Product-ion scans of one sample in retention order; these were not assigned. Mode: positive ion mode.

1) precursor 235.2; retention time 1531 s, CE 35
#1 87.0  43
#2 85.9  999

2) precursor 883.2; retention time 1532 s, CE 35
#1 730.9  143
#2 715.1  179
#3 595.0  518
#4 593.9  211
#5 593.7  230
#6 592.8  999
#7 578.9  808
#8 550.9  159
#9 437.0  184
#10 426.9  150
#11 425.0  438
#12 409.0  149
#13 407.0  338
#14 287.0  167

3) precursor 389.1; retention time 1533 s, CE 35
#1 371.0  21
#2 317.8  54
#3 316.9  512
#4 305.0  86
#5 303.9  999
#6 231.8  51
#7 218.9  518
#8 214.9  61
#9 213.8  612
#10 200.9  252
#11 188.9  251
#12 128.9  81

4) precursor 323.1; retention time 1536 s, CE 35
#1 305.0  32
#2 268.1  234
#3 204.0  36
#4 203.0  487
#5 185.8  97
#6 185.0  999
#7 161.0  118

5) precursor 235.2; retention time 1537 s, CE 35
#1 87.0  62
#2 86.0  999

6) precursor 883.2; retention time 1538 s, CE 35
#1 712.9  163
#2 594.8  142
#3 593.9  201
#4 593.0  999
#5 592.8  991
#6 580.0  190
#7 578.9  934
#8 449.0  186
#9 437.0  183
#10 427.0  235
#11 425.0  494
#12 413.1  217
#13 408.9  158
#14 407.0  471

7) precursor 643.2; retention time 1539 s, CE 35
#1 482.0  48
#2 481.0  999
#3 319.0  333

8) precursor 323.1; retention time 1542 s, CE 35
#1 305.1  55
#2 268.1  183
#3 204.0  28
#4 203.8  25
#5 202.9  717
#6 185.9  57
#7 184.9  999
#8 160.9  127

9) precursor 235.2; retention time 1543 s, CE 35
#1 87.0  57
#2 86.0  999

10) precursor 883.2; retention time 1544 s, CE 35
#1 730.8  111
#2 594.9  198
#3 593.9  197
#4 592.9  999
#5 578.9  881
#6 574.9  154
#7 467.0  144
#8 437.0  158
#9 427.0  111
#10 425.0  383
#11 413.0  150
#12 407.0  453
#13 287.1  172
#14 286.9  162

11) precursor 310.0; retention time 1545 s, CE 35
#1 282.9  110
#2 281.9  999
#3 281.0  103
#4 268.9  73
#5 267.9  577
#6 266.9  83
#7 247.0  174
#8 245.9  585
#9 245.0  196
#10 243.9  266
#11 209.0  105
#12 203.9  173
#13 201.9  122
#14 176.8  83

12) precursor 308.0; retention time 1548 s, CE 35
#1 281.0  106
#2 279.9  999
#3 266.9  46
#4 266.7  60
#5 265.8  642
#6 246.0  35
#7 244.9  200
#8 243.9  866
#9 216.0  39
#10 209.0  101
#11 208.0  77
#12 201.9  355
#13 179.9  74
#14 174.9  124

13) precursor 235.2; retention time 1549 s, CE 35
#1 86.9  62
#2 86.0  999

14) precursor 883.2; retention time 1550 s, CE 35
#1 731.2  210
#2 730.9  332
#3 715.0  222
#4 594.9  885
#5 593.9  332
#6 593.2  448
#7 592.8  999
#8 578.9  503
#9 575.0  212
#10 557.0  165
#11 425.0  393
#12 407.0  308
#13 288.9  229
#14 287.0  213

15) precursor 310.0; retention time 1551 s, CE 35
#1 283.0  160
#2 281.8  999
#3 280.9  132
#4 268.8  78
#5 267.8  633
#6 246.9  194
#7 245.9  640
#8 245.0  229
#9 243.9  411
#10 209.1  109
#11 208.0  81
#12 203.9  275
#13 201.9  144
#14 176.9  83

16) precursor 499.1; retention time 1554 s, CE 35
#1 481.0  38
#2 339.0  30
#3 337.0  74
#4 336.0  47
#5 335.0  27
#6 325.9  20
#7 325.6  20
#8 324.8  223
#9 307.0  71
#10 181.0  46
#11 163.9  46
#12 162.9  999
#13 145.0  27

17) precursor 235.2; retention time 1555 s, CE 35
#1 86.9  63
#2 85.9  999

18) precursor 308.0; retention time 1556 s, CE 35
#1 280.9  122
#2 279.9  999
#3 266.9  72
#4 265.8  605
#5 245.0  258
#6 243.9  888
#7 237.9  43
#8 222.9  37
#9 216.0  31
#10 209.0  121
#11 208.0  75
#12 201.9  339
#13 180.0  45
#14 175.0  111

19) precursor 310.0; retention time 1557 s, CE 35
#1 282.9  133
#2 281.9  999
#3 281.0  134
#4 267.9  739
#5 266.9  84
#6 246.9  191
#7 246.0  715
#8 245.0  215
#9 244.0  469
#10 210.0  61
#11 209.0  115
#12 203.9  275
#13 202.0  117
#14 176.9  89

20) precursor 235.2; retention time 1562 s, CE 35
#1 86.9  54
#2 85.9  999

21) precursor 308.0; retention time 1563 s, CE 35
#1 280.9  146
#2 279.9  999
#3 266.9  111
#4 265.9  639
#5 245.0  274
#6 244.0  947
#7 237.8  41
#8 223.0  36
#9 209.0  125
#10 208.0  87
#11 202.9  34
#12 201.9  407
#13 180.0  54
#14 174.9  128

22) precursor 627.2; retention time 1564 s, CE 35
#1 465.9  173
#2 465.0  999
#3 303.9  49
#4 302.9  275

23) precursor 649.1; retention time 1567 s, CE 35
#1 488.1  197
#2 487.1  999

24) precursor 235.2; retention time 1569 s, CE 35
#1 86.9  53
#2 86.0  999

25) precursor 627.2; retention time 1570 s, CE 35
#1 466.0  150
#2 465.0  999
#3 304.0  39
#4 302.9  306

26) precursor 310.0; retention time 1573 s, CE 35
#1 282.9  119
#2 281.9  999
#3 280.9  142
#4 268.9  63
#5 267.8  489
#6 266.8  59
#7 247.0  143
#8 245.9  508
#9 245.0  176
#10 243.9  313
#11 209.0  88
#12 203.9  212
#13 201.8  111
#14 176.9  105

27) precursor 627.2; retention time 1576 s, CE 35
#1 466.0  134
#2 464.9  999
#3 304.0  39
#4 303.0  300

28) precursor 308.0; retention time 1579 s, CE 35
#1 289.0  67
#2 280.9  126
#3 280.0  931
#4 266.9  89
#5 265.9  635
#6 244.9  264
#7 244.0  999
#8 209.0  102
#9 207.9  70
#10 201.9  251
#11 180.0  49
#12 174.9  142
#13 151.0  82
#14 139.0  88

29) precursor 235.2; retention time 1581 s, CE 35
#1 213.9  21
#2 87.0  59
#3 85.9  999

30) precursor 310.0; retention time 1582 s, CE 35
#1 282.9  129
#2 281.9  999
#3 281.0  87
#4 268.9  69
#5 267.8  622
#6 266.8  69
#7 246.9  155
#8 246.0  619
#9 244.9  151
#10 243.9  270
#11 208.0  69
#12 203.9  239
#13 201.9  120
#14 201.7  104

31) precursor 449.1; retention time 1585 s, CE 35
#1 288.0  158
#2 287.0  999

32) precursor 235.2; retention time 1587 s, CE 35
#1 86.9  57
#2 85.9  999

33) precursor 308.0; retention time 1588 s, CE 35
#1 288.9  36
#2 280.9  137
#3 279.9  956
#4 266.8  48
#5 265.8  607
#6 246.0  34
#7 244.9  243
#8 244.0  999
#9 209.0  117
#10 208.1  99
#11 202.9  43
#12 201.9  404
#13 180.0  42
#14 174.9  106

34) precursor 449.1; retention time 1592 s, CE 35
#1 288.0  161
#2 287.0  999

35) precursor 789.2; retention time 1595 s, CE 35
#1 626.8  238
#2 481.1  35
#3 480.9  35
#4 465.9  22
#5 464.9  999
#6 319.0  754

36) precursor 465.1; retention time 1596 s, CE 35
#1 448.0  87
#2 446.9  532
#3 429.0  124
#4 411.0  50
#5 354.9  57
#6 337.0  64
#7 325.0  176
#8 319.9  53
#9 319.0  227
#10 312.9  63
#11 304.0  156
#12 303.0  999
#13 295.0  43
#14 271.1  193

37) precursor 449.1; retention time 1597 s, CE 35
#1 288.0  148
#2 287.0  999

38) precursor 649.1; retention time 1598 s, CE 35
#1 488.0  241
#2 487.0  999

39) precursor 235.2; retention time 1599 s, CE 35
#1 86.9  61
#2 85.9  999

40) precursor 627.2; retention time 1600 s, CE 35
#1 465.9  120
#2 464.9  999
#3 304.0  30
#4 303.0  230

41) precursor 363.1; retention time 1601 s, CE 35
#1 347.0  142
#2 346.1  999
#3 328.0  37
#4 327.8  35
#5 248.8  57
#6 230.9  71

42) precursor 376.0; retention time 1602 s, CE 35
#1 308.9  115
#2 307.9  999

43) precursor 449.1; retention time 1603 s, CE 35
#1 407.9  32
#2 288.0  130
#3 287.0  999

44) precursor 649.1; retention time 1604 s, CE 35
#1 488.0  215
#2 487.0  999
#3 325.0  33

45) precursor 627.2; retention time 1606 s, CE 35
#1 465.9  111
#2 465.0  999
#3 304.0  27
#4 303.0  230

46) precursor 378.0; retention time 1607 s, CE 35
#1 310.9  93
#2 309.9  999
#3 308.9  137
#4 307.9  37

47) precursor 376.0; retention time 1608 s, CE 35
#1 308.8  119
#2 307.9  999
#3 267.9  27

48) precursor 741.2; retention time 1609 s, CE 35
#1 579.9  34
#2 579.0  357
#3 418.0  66
#4 417.0  791
#5 272.1  47
#6 271.1  999

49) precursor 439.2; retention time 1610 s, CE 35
#1 424.2  317
#2 424.0  243
#3 422.0  311
#4 421.2  242
#5 409.1  500
#6 408.1  623
#7 358.1  280
#8 348.9  201
#9 276.9  905
#10 259.9  599
#11 259.1  999
#12 202.9  491
#13 202.0  326
#14 200.9  332

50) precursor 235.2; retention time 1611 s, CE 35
#1 86.9  62
#2 86.0  999

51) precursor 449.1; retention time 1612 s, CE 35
#1 288.0  130
#2 287.0  999

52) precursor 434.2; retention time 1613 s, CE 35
#1 416.9  71
#2 416.5  191
#3 416.1  138
#4 415.7  50
#5 415.1  369
#6 398.9  999
#7 373.2  99
#8 372.8  39
#9 372.2  160
#10 371.1  618
#11 352.0  63
#12 271.2  45
#13 255.0  547
#14 236.9  277

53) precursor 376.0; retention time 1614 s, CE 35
#1 308.8  123
#2 307.8  999
#3 267.9  30
#4 228.0  45

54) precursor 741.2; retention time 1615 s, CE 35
#1 580.0  63
#2 578.9  380
#3 417.9  72
#4 417.0  822
#5 272.0  67
#6 271.0  999

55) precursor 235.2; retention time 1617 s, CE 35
#1 228.1  34
#2 87.0  81
#3 85.9  999

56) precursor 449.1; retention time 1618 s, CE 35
#1 288.0  132
#2 287.0  999

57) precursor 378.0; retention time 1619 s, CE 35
#1 310.9  131
#2 309.9  999
#3 308.9  143
#4 307.9  46
#5 198.0  22

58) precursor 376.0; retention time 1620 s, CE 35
#1 358.6  74
#2 323.0  63
#3 322.8  64
#4 308.9  133
#5 307.9  999
#6 305.0  49
#7 304.8  44
#8 263.0  57
#9 196.9  271
#10 179.9  31
#11 178.9  128
#12 137.0  124

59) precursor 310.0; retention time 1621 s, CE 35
#1 283.0  98
#2 282.7  90
#3 281.9  999
#4 281.0  123
#5 267.9  613
#6 247.0  137
#7 246.0  528
#8 245.0  239
#9 244.0  276
#10 209.0  77
#11 203.9  202
#12 201.9  120
#13 176.8  89
#14 174.9  78

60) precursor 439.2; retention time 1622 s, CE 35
#1 422.1  181
#2 421.9  179
#3 409.0  115
#4 408.3  96
#5 408.1  159
#6 359.1  999
#7 356.9  113
#8 319.0  88
#9 278.0  98
#10 276.9  214
#11 259.0  456
#12 203.1  105
#13 202.9  204
#14 184.9  98

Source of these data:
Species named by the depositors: Lotus japonicus
Instrument: LTQ-FT (Thermo Fisher Scientific)
Run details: organism: Lotus japonicus; ecotype: B-129; tissue: stem
Project: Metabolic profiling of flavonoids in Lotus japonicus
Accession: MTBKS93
